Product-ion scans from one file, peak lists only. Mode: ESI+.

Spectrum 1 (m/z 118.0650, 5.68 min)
118.065  100%

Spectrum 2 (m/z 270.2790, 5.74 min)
270.279  100%
56.050  5%

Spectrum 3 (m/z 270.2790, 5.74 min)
270.279  100%

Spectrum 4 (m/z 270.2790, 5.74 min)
270.279  100%
56.050  5%

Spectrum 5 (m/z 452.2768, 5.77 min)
452.277  100%

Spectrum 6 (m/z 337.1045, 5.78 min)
337.104  100%

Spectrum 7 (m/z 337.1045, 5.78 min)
337.104  100%
337.258  4%

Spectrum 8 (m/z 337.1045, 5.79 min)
337.105  100%
337.252  3%

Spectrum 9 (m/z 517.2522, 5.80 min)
517.250  100%
445.231  13%
373.210  11%
104.107  5%
458.236  3%
88.039  3%

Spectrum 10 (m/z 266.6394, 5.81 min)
184.073  100%
104.107  91%
240.100  67%
169.046  59%
56.965  31%
86.096  31%
131.002  31%

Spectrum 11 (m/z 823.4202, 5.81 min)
823.421  100%

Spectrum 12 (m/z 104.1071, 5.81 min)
104.107  100%
60.081  30%

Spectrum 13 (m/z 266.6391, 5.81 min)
184.073  100%
104.107  97%
240.099  66%
169.045  62%
86.096  34%
56.965  32%
131.002  31%
112.991  30%

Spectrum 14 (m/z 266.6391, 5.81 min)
157.538  100%
266.639  72%

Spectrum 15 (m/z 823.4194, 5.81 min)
823.420  100%

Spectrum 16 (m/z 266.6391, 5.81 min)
184.073  100%
104.107  98%
240.099  69%
169.045  59%

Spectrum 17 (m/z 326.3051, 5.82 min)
326.305  100%

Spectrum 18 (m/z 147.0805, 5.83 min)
147.080  100%

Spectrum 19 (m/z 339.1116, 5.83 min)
339.112  100%
147.080  34%

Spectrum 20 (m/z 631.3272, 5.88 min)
631.328  100%
450.144  30%
495.202  18%
248.090  18%
405.087  4%

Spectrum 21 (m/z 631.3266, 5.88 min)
631.327  100%

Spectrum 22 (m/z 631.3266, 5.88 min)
631.326  100%
450.144  35%
495.201  20%
248.089  20%
405.086  5%

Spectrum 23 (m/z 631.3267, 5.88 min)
631.327  100%
450.144  32%
495.202  19%
248.089  19%
405.086  4%

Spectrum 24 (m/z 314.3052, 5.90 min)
314.305  100%

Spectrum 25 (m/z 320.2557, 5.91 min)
320.256  100%

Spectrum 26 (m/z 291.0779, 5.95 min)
291.078  100%

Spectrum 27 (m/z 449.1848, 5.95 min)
313.060  100%
449.185  36%
267.054  10%

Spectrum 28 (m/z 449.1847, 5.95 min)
313.060  100%
449.185  39%
267.055  10%

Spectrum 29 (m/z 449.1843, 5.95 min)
313.060  100%
449.185  37%
267.054  10%

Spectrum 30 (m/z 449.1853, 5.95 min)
313.060  100%
449.186  36%
267.055  10%
